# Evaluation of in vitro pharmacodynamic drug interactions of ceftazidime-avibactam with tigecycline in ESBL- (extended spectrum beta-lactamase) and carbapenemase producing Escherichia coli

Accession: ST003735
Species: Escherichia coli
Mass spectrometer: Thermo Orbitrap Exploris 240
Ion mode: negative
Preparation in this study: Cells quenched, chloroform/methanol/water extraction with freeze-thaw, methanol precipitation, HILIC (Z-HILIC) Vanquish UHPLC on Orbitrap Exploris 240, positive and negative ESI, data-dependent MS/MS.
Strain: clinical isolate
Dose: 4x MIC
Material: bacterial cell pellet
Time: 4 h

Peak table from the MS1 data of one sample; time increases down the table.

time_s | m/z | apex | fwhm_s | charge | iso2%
750 | 178.8846 | 8.4e5 | 9 | - | -
750 | 174.9472 | 6.4e5 | 4 | - | -
750 | 194.9009 | 4.4e5 | 10 | - | -
750 | 434.8649 | 1.1e5 | 12 | - | -
750 | 296.8204 | 1.1e5 | 8 | 1 | -
750 | 229.0121 | 8.6e4 | 11 | - | -
750 | 198.9835 | 8.4e4 | 17 | - | -
750 | 194.9468 | 2.2e6 | 7 | - | -
750 | 176.9362 | 1.7e6 | 7 | - | -
750 | 231.0989 | 3.5e5 | 5 | 1 | -
750 | 314.9058 | 3.4e5 | 10 | - | -
750 | 292.9237 | 3.4e5 | 7 | - | -
750 | 412.8830 | 2.0e5 | 8 | - | -
750 | 213.0883 | 1.5e5 | 5 | 1 | -
750 | 330.8798 | 1.1e5 | 9 | - | -
750 | 352.8620 | 8.3e4 | 13 | - | -
751 | 78.9591 | 1.2e6 | 11 | - | -
751 | 334.8801 | 1.4e5 | 6 | - | -
751 | 278.9499 | 1.3e5 | 7 | - | -
752 | 236.9030 | 1.7e5 | 9 | - | -
752 | 336.8879 | 1.3e5 | 14 | - | -
752 | 198.9181 | 1.3e5 | 12 | - | -
752 | 232.9027 | 1.2e5 | 12 | - | -
752 | 179.8847 | 1.0e5 | 10 | - | -
752 | 174.9472 | 6.9e5 | 4 | - | -
752 | 254.9135 | 4.5e5 | 9 | - | -
752 | 216.9287 | 3.2e5 | 12 | - | -
752 | 178.9730 | 2.0e5 | 17 | - | -
752 | 207.9923 | 9.7e4 | 11 | - | -
752 | 450.8387 | 8.5e4 | 11 | - | -
754 | 152.9866 | 4.8e5 | 9 | 1 | 4
754 | 314.8805 | 1.4e5 | 10 | - | -
754 | 166.9753 | 9.8e4 | 6 | - | -
755 | 73.0296 | 4.5e5 | 5 | - | -
755 | 106.0412 | 1.5e5 | 3 | - | -
757 | 116.9287 | 3.7e5 | 7 | - | -
758 | 350.8612 | 1.8e5 | 7 | 1 | -
759 | 217.0832 | 1.6e5 | 6 | - | -
759 | 272.8834 | 1.4e6 | 12 | - | -
759 | 196.9101 | 1.0e5 | 12 | - | -
759 | 314.9308 | 8.8e4 | 81 | - | -
759 | 274.8804 | 8.0e4 | 13 | - | -
760 | 116.9287 | 4.9e5 | 3 | - | -
760 | 133.0144 | 4.3e5 | 13 | - | -
760 | 273.8833 | 2.7e5 | 12 | 1 | 7
760 | 234.9139 | 1.5e5 | 19 | - | -
760 | 196.9027 | 1.6e5 | 11 | - | -
760 | 252.9245 | 1.2e5 | 19 | - | -
761 | 62.7836 | 2.5e5 | 2 | - | -
761 | 431.1788 | 8.6e4 | 4 | - | -
762 | 195.9060 | 1.2e6 | 12 | - | -
762 | 178.8845 | 3.1e5 | 6 | - | -
762 | 352.8503 | 2.2e5 | 14 | - | -
762 | 194.9013 | 1.9e5 | 6 | - | -
762 | 275.8723 | 1.7e5 | 6 | 1 | -
762 | 304.9793 | 9.6e4 | 23 | - | -
762 | 61.0182 | 2.2e6 | 14 | - | -
762 | 274.8725 | 1.2e6 | 14 | - | -
762 | 191.0200 | 1.1e6 | 20 | - | -
762 | 311.1690 | 8.5e4 | 7 | 1 | -
762 | 265.1481 | 8.2e4 | 19 | - | -
763 | 62.7838 | 5.4e5 | 3 | - | -
763 | 587.0299 | 3.9e5 | 5 | 1 | 4
763 | 603.0038 | 1.6e5 | 5 | 1 | -
763 | 685.0066 | 1.4e5 | 5 | 1 | -
763 | 196.9048 | 9.4e4 | 14 | 1 | -
763 | 706.9887 | 8.1e4 | 6 | - | -
764 | 73.0296 | 4.9e5 | 7 | - | -
764 | 158.9394 | 2.6e5 | 92 | - | -
764 | 205.0356 | 1.7e5 | 16 | 1 | -
764 | 133.9919 | 1.4e5 | 22 | - | -
764 | 200.9865 | 8.4e4 | 5 | - | -
765 | 116.9287 | 5.7e5 | 6 | - | -
765 | 73.0296 | 4.7e5 | 6 | - | -
765 | 192.9116 | 4.2e5 | 13 | - | -
765 | 168.9815 | 3.1e5 | 5 | - | -
765 | 121.0297 | 1.4e5 | 92 | - | -
765 | 448.0047 | 1.3e5 | 9 | - | -
765 | 259.0226 | 1.1e5 | 7 | - | -
765 | 61.0182 | 2.0e6 | 5 | - | -
765 | 618.0856 | 4.1e5 | 5 | 1 | -
766 | 133.0145 | 4.8e5 | 13 | 1 | -
766 | 156.9913 | 3.8e5 | 4 | - | -
767 | 165.0196 | 3.4e5 | 49 | - | -
767 | 106.0412 | 2.5e5 | 2 | - | -
767 | 65.0146 | 2.4e5 | 39 | - | -
768 | 156.9911 | 3.8e5 | 6 | - | -
768 | 322.0450 | 3.6e5 | 7 | 1 | -
768 | 89.0245 | 3.7e5 | 27 | - | -
770 | 246.0277 | 2.0e5 | 13 | - | -
770 | 124.0198 | 1.7e5 | 11 | - | -
770 | 246.0339 | 9.4e4 | 10 | - | -
771 | 366.9904 | 1.1e5 | 11 | - | -
772 | 219.0625 | 2.7e5 | 5 | - | -
772 | 233.0782 | 5.0e5 | 11 | 1 | -
772 | 261.0383 | 1.6e5 | 6 | - | -
772 | 284.9869 | 9.0e4 | 17 | - | -
774 | 269.0130 | 2.3e5 | 14 | - | -
774 | 96.9697 | 9.6e5 | 8 | - | -
775 | 179.0384 | 1.7e5 | 24 | - | -
775 | 338.5447 | 5.1e5 | 6 | 2 | -
775 | 156.9911 | 4.0e5 | 5 | - | -
776 | 678.0953 | 1.4e5 | 6 | 1 | -
777 | 259.0227 | 8.6e4 | 7 | - | -
778 | 115.0039 | 2.1e6 | 4 | 1 | -
778 | 71.0139 | 6.3e5 | 5 | - | -
779 | 61.0182 | 2.0e6 | 9 | - | -
779 | 119.0172 | 3.1e5 | 62 | - | -
780 | 61.0182 | 2.0e6 | 7 | - | -
780 | 96.9698 | 7.1e5 | 24 | - | -
780 | 73.0296 | 4.6e5 | 9 | - | -
780 | 289.0334 | 1.9e5 | 6 | 1 | -
782 | 146.9662 | 7.3e5 | 7 | - | -
785 | 60.0174 | 2.4e6 | 3 | 1 | -
785 | 194.9061 | 2.1e6 | 15 | - | -
786 | 189.0520 | 5.6e5 | 4 | 1 | -
786 | 313.9314 | 2.3e5 | 41 | - | -
787 | 61.0182 | 2.0e6 | 9 | - | -
787 | 639.1093 | 1.5e6 | 6 | 1 | 6
787 | 362.0515 | 1.2e5 | 6 | - | -
787 | 73.0296 | 4.4e5 | 4 | - | -
788 | 235.9539 | 2.2e5 | 42 | - | -
788 | 286.9123 | 1.9e5 | 34 | - | -
788 | 61.0182 | 1.9e6 | 2 | - | -
788 | 242.1513 | 2.0e5 | 8 | 1 | -
791 | 179.0384 | 1.7e5 | 17 | - | -
791 | 302.1474 | 8.7e4 | 6 | 1 | -
792 | 73.0296 | 4.3e5 | 3 | - | -
792 | 423.0308 | 8.8e4 | 22 | - | -
794 | 141.0171 | 2.3e6 | 4 | - | -
794 | 402.9958 | 4.8e5 | 7 | 1 | 3
795 | 134.8952 | 4.5e5 | 4 | - | -
797 | 61.0182 | 1.9e6 | 2 | - | -
799 | 60.0174 | 2.4e6 | 4 | - | -
799 | 106.0413 | 2.0e5 | 4 | - | -
799 | 65.0146 | 1.7e5 | 6 | - | -
799 | 146.9662 | 9.6e5 | 17 | - | -
800 | 73.0296 | 4.4e5 | 7 | - | -
800 | 460.2056 | 1.2e5 | 6 | - | -
800 | 232.9250 | 1.1e5 | 37 | - | -
803 | 250.9819 | 2.3e5 | 32 | - | -
803 | 278.0008 | 1.9e5 | 39 | - | -
803 | 179.0384 | 1.6e5 | 5 | - | -
803 | 274.1413 | 8.0e4 | 6 | 1 | -
804 | 553.2244 | 2.0e5 | 6 | 1 | 5
805 | 194.9061 | 2.1e6 | 10 | - | -
805 | 531.2426 | 1.6e6 | 6 | 1 | 4
805 | 73.0296 | 4.4e5 | 7 | - | -
805 | 252.9789 | 9.6e4 | 32 | - | -
805 | 61.0183 | 1.8e6 | 3 | - | -
807 | 96.9602 | 1.4e6 | 3 | - | -
808 | 165.0196 | 4.2e5 | 11 | - | -
808 | 259.0227 | 1.9e5 | 6 | 1 | -
809 | 61.0182 | 2.0e6 | 6 | - | -
809 | 116.9287 | 8.0e5 | 68 | - | -
809 | 133.9920 | 1.6e5 | 9 | - | -
809 | 117.9289 | 8.9e4 | 59 | - | -
809 | 195.9061 | 1.9e6 | 5 | 1 | 3
809 | 236.9531 | 1.1e6 | 9 | 1 | 3
809 | 272.8835 | 1.0e6 | 7 | - | -
809 | 191.0201 | 9.1e5 | 4 | 1 | -
809 | 134.8949 | 8.6e5 | 41 | - | -
809 | 174.9377 | 2.5e5 | 3 | - | -
809 | 196.9029 | 2.5e5 | 5 | - | -
809 | 196.8952 | 2.1e5 | 3 | - | -
809 | 273.8835 | 1.9e5 | 7 | - | -
809 | 205.0356 | 1.8e5 | 5 | - | -
809 | 252.9151 | 1.8e5 | 3 | - | -
809 | 236.9883 | 1.7e5 | 4 | - | -
809 | 216.9097 | 1.2e5 | 6 | - | -
809 | 176.8955 | 9.5e4 | 5 | - | -
809 | 304.9794 | 9.2e4 | 7 | - | -
810 | 61.0182 | 2.0e6 | 5 | - | -
810 | 192.9117 | 5.9e5 | 5 | - | -
810 | 237.9532 | 1.7e5 | 6 | 1 | -
810 | 138.9709 | 1.6e5 | 4 | - | -
810 | 196.9047 | 1.5e5 | 5 | 1 | -
810 | 284.9199 | 1.1e5 | 6 | - | -
810 | 265.1483 | 1.0e5 | 5 | - | -
810 | 273.8912 | 1.0e5 | 4 | - | -
810 | 98.9561 | 1.0e5 | 4 | - | -
810 | 173.0045 | 8.6e4 | 18 | - | -
811 | 96.9602 | 2.1e6 | 4 | - | -
811 | 170.8335 | 1.2e5 | 10 | - | -
811 | 194.9108 | 9.5e4 | 5 | - | -
812 | 168.8366 | 8.2e4 | 9 | - | -
814 | 106.0412 | 6.8e5 | 2 | - | -
814 | 83.0252 | 6.8e5 | 145 | - | -
814 | 65.0146 | 3.8e5 | 41 | - | -
814 | 210.9319 | 2.2e5 | 26 | - | -
814 | 91.0303 | 1.1e5 | 161 | - | -
814 | 141.0172 | 2.2e6 | 9 | - | -
814 | 156.9911 | 4.1e5 | 69 | - | -
815 | 208.9349 | 5.6e5 | 25 | - | -
819 | 61.0182 | 1.9e6 | 4 | - | -
819 | 258.0387 | 1.5e5 | 9 | 1 | -
819 | 141.0172 | 2.2e6 | 3 | - | -
820 | 61.0182 | 1.9e6 | 4 | - | -
822 | 73.0296 | 4.5e5 | 9 | - | -
823 | 184.9860 | 4.4e5 | 7 | 1 | -
823 | 172.9582 | 3.4e5 | 26 | - | -
824 | 141.0172 | 2.2e6 | 5 | - | -
824 | 61.0182 | 1.9e6 | 4 | - | -
824 | 517.2269 | 1.5e5 | 6 | 1 | -
825 | 61.0182 | 1.9e6 | 7 | - | -
826 | 252.9789 | 9.7e4 | 24 | - | -
827 | 141.0172 | 2.1e6 | 4 | - | -
827 | 146.9662 | 7.4e5 | 17 | - | -
827 | 250.9819 | 2.3e5 | 24 | - | -
828 | 61.0182 | 1.9e6 | 4 | - | -
828 | 278.0008 | 1.9e5 | 24 | - | -
828 | 232.9250 | 1.4e5 | 23 | - | -
829 | 313.9314 | 2.5e5 | 22 | - | -
829 | 286.9123 | 1.9e5 | 22 | - | -
829 | 288.9093 | 8.8e4 | 23 | - | -
830 | 60.0174 | 2.4e6 | 3 | - | -
830 | 808.6231 | 1.1e5 | 10 | 3 | -
831 | 73.0296 | 4.6e5 | 6 | - | -
832 | 106.0412 | 2.6e5 | 8 | - | -
832 | 235.9539 | 2.4e5 | 24 | - | -
832 | 340.1132 | 3.7e5 | 6 | 1 | -
832 | 429.0885 | 2.6e5 | 24 | - | -
832 | 356.0873 | 1.5e5 | 6 | 1 | -
832 | 362.0953 | 9.2e4 | 6 | 1 | -
832 | 378.0693 | 8.7e4 | 6 | 1 | -
834 | 220.9713 | 8.0e4 | 26 | - | -
834 | 194.9061 | 2.1e6 | 7 | - | -
834 | 165.0196 | 3.7e5 | 41 | 1 | -
835 | 274.1412 | 3.1e5 | 4 | 1 | -
835 | 356.1723 | 8.5e4 | 12 | - | -
837 | 236.9882 | 2.8e5 | 9 | - | -
837 | 487.1356 | 1.1e5 | 7 | - | -
837 | 106.0412 | 4.0e5 | 4 | - | -
837 | 489.0934 | 2.2e5 | 7 | 1 | -
838 | 191.0200 | 7.5e5 | 8 | 1 | -
838 | 73.0296 | 5.0e5 | 7 | - | -
838 | 119.0172 | 2.7e5 | 123 | - | -
838 | 205.0356 | 1.8e5 | 9 | - | -
838 | 817.2990 | 1.1e5 | 7 | 1 | -
839 | 779.3427 | 5.5e5 | 5 | 1 | 10
839 | 427.1242 | 4.8e5 | 9 | 1 | 7
839 | 97.2931 | 1.6e5 | 6 | - | -
839 | 371.1582 | 9.4e4 | 5 | - | -
839 | 75.0089 | 9.0e4 | 377 | - | -
839 | 61.0182 | 2.3e6 | 6 | - | -
839 | 411.1505 | 1.2e6 | 9 | 1 | 3
839 | 445.0882 | 7.8e5 | 6 | 1 | 41
839 | 89.0245 | 4.0e5 | 46 | - | -
839 | 801.3250 | 2.3e5 | 7 | 1 | 13
841 | 306.0769 | 2.0e5 | 15 | 1 | -
841 | 344.1469 | 1.2e5 | 6 | - | -
841 | 598.6585 | 9.3e4 | 7 | - | -
842 | 341.1473 | 1.9e5 | 6 | 1 | -
842 | 115.0039 | 1.3e5 | 16 | - | -
842 | 234.9761 | 8.8e4 | 16 | - | -
842 | 433.1323 | 1.6e5 | 8 | 1 | -
842 | 449.1064 | 1.5e5 | 8 | 1 | -
843 | 155.0020 | 7.5e5 | 127 | - | -
843 | 426.0230 | 8.4e4 | 15 | - | -
844 | 134.8949 | 5.6e5 | 11 | - | -
844 | 505.9889 | 3.9e5 | 10 | 1 | -
844 | 136.8919 | 1.9e5 | 13 | - | -
844 | 61.0182 | 2.1e6 | 6 | - | -
844 | 194.9061 | 2.1e6 | 12 | - | -
844 | 195.9061 | 2.8e5 | 13 | 1 | -
844 | 192.9116 | 9.4e4 | 13 | - | -
845 | 141.0171 | 2.0e6 | 13 | - | -
845 | 61.0183 | 2.0e6 | 3 | - | -
845 | 208.9349 | 5.7e5 | 11 | - | -
846 | 116.9287 | 4.8e5 | 14 | - | -
847 | 272.8835 | 3.4e5 | 11 | - | -
847 | 235.9539 | 2.7e5 | 12 | - | -
847 | 210.9319 | 2.5e5 | 11 | - | -
847 | 106.0412 | 1.7e5 | 4 | - | -
847 | 402.0117 | 8.4e4 | 9 | 1 | -
849 | 156.9911 | 3.5e5 | 4 | 1 | -
849 | 313.9314 | 2.6e5 | 11 | - | -
849 | 288.9092 | 9.6e4 | 9 | - | -
849 | 275.0888 | 9.3e4 | 8 | - | -
850 | 141.0171 | 2.1e6 | 9 | - | -
850 | 61.0182 | 2.0e6 | 6 | - | -
850 | 286.9122 | 2.0e5 | 11 | - | -
851 | 65.0146 | 1.8e5 | 9 | - | -
853 | 620.0537 | 3.0e5 | 6 | 1 | 5
854 | 106.0412 | 2.1e5 | 5 | - | -
855 | 237.0834 | 1.1e5 | 18 | - | -
855 | 61.0182 | 2.1e6 | 8 | - | -
855 | 73.0296 | 4.7e5 | 10 | - | -
856 | 533.3685 | 1.1e5 | 6 | - | -
857 | 172.9582 | 6.0e5 | 15 | - | -
857 | 381.2391 | 2.3e5 | 10 | - | -
857 | 575.3651 | 1.2e5 | 8 | - | -
857 | 395.2338 | 1.1e5 | 8 | - | -
857 | 353.2369 | 9.0e4 | 7 | - | -
857 | 255.1078 | 8.8e4 | 17 | - | -
857 | 569.3450 | 8.3e4 | 8 | - | -
857 | 173.1046 | 2.3e6 | 9 | 1 | -
857 | 61.0183 | 2.0e6 | 3 | - | -
857 | 136.0996 | 6.1e5 | 9 | - | -
857 | 178.1215 | 5.3e5 | 9 | - | -
857 | 261.1279 | 3.7e5 | 15 | - | -
857 | 359.2571 | 1.8e5 | 7 | - | -
857 | 131.0828 | 1.7e5 | 9 | - | -
857 | 162.0983 | 1.7e5 | 10 | - | -
857 | 180.1218 | 1.7e5 | 9 | - | -
858 | 539.3885 | 1.3e5 | 7 | - | -
858 | 277.1017 | 1.1e5 | 14 | - | -
858 | 179.1196 | 9.3e4 | 6 | - | -
858 | 160.0826 | 9.1e4 | 18 | - | -
859 | 742.0682 | 6.4e5 | 7 | 1 | 6
859 | 375.2190 | 1.1e5 | 9 | - | -
860 | 61.0182 | 2.0e6 | 4 | - | -
860 | 194.9061 | 7.3e5 | 3 | - | -
861 | 172.9582 | 5.5e5 | 3 | - | -
862 | 61.0182 | 2.0e6 | 11 | - | -
862 | 141.0171 | 1.9e6 | 6 | - | -
862 | 264.1024 | 8.4e4 | 14 | - | -
863 | 73.0296 | 4.6e5 | 8 | - | -
864 | 141.0172 | 1.9e6 | 4 | - | -
864 | 184.9859 | 2.8e5 | 61 | - | -
865 | 96.9698 | 2.2e5 | 204 | - | -
865 | 134.8949 | 2.9e5 | 2 | - | -
866 | 146.9662 | 7.0e5 | 17 | - | -
867 | 194.9061 | 1.1e6 | 6 | - | -
867 | 73.0296 | 4.4e5 | 5 | - | -
867 | 89.0245 | 3.8e5 | 13 | - | -
868 | 61.0184 | 1.9e6 | 3 | - | -
869 | 116.9287 | 4.2e5 | 13 | - | -
869 | 60.0174 | 2.4e6 | 3 | 1 | -
870 | 61.0182 | 1.9e6 | 3 | - | -
871 | 141.0171 | 1.8e6 | 6 | - | -
871 | 73.0296 | 4.5e5 | 10 | - | -
871 | 444.0567 | 8.2e4 | 24 | - | -
873 | 156.9911 | 3.7e5 | 24 | - | -
873 | 78.9592 | 2.3e5 | 5 | - | -
873 | 136.8919 | 1.3e5 | 23 | - | -
874 | 61.0182 | 1.9e6 | 4 | - | -
874 | 141.0171 | 1.8e6 | 7 | - | -
874 | 305.0691 | 1.9e5 | 6 | 2 | -
875 | 611.1447 | 1.7e5 | 7 | 1 | -
875 | 192.9116 | 1.0e5 | 11 | - | -
875 | 134.8949 | 4.2e5 | 14 | - | -
876 | 194.9061 | 2.3e6 | 11 | - | -
876 | 166.9753 | 5.5e5 | 7 | 1 | -
876 | 83.0252 | 4.5e5 | 11 | - | -
876 | 78.9591 | 4.0e5 | 5 | - | -
876 | 195.9061 | 3.0e5 | 12 | 1 | -
877 | 89.0245 | 3.7e5 | 11 | - | -
877 | 191.0200 | 1.2e5 | 7 | - | -
879 | 133.0144 | 2.2e6 | 8 | - | -
879 | 246.0621 | 1.5e5 | 7 | 1 | -
880 | 141.0170 | 1.6e6 | 3 | - | -
881 | 61.0182 | 1.9e6 | 3 | - | -
881 | 249.0956 | 1.2e5 | 11 | - | -
882 | 172.9582 | 6.7e5 | 38 | - | -
882 | 73.0296 | 4.4e5 | 8 | - | -
882 | 145.0985 | 1.3e5 | 8 | - | -
882 | 325.2264 | 8.5e4 | 9 | - | -
883 | 61.0182 | 1.9e6 | 3 | - | -
883 | 233.1217 | 3.7e5 | 11 | - | -
883 | 325.0840 | 1.6e5 | 9 | - | -
883 | 150.1153 | 1.5e5 | 9 | - | -
883 | 236.0962 | 1.3e5 | 9 | - | -
884 | 209.0772 | 1.3e5 | 9 | - | -
884 | 482.9617 | 8.3e4 | 15 | - | -
884 | 146.9662 | 8.5e5 | 31 | - | -
884 | 179.0384 | 1.9e5 | 88 | - | -
885 | 133.0145 | 2.0e6 | 6 | - | -
886 | 61.0182 | 1.9e6 | 11 | - | -
887 | 141.0171 | 1.8e6 | 4 | - | -
887 | 134.8949 | 2.5e5 | 4 | - | -
889 | 630.1040 | 8.7e4 | 6 | 2 | -
889 | 141.0171 | 1.8e6 | 3 | - | -
889 | 73.0296 | 4.6e5 | 6 | - | -
890 | 579.0273 | 7.8e5 | 6 | 1 | 4
890 | 601.0095 | 1.4e5 | 6 | 1 | -
891 | 402.9957 | 2.1e5 | 8 | 1 | -
891 | 289.0102 | 1.7e5 | 6 | - | -
892 | 61.0183 | 1.8e6 | 3 | - | -
892 | 65.0146 | 2.3e5 | 50 | - | -
893 | 89.0245 | 3.7e5 | 9 | - | -
894 | 61.0182 | 1.9e6 | 4 | - | -
896 | 60.0174 | 2.4e6 | 3 | - | -
896 | 61.0182 | 1.9e6 | 2 | - | -
896 | 106.0412 | 2.2e5 | 7 | - | -
899 | 61.0182 | 1.9e6 | 3 | - | -
899 | 73.0296 | 4.4e5 | 3 | - | -
899 | 155.0020 | 7.8e5 | 29 | - | -
900 | 61.0182 | 1.8e6 | 4 | - | -
902 | 61.0183 | 1.9e6 | 3 | - | -
902 | 61.0182 | 1.9e6 | 4 | - | -
903 | 73.0296 | 4.4e5 | 4 | - | -
904 | 156.9911 | 3.5e5 | 6 | - | -
906 | 61.0182 | 2.0e6 | 5 | - | -
906 | 106.0412 | 2.7e5 | 4 | - | -
906 | 194.9061 | 1.4e6 | 5 | - | -
909 | 614.6414 | 2.4e5 | 7 | - | -
909 | 61.0182 | 2.0e6 | 4 | - | -
909 | 278.0008 | 2.4e5 | 245 | - | -
909 | 628.6366 | 8.2e4 | 6 | - | -
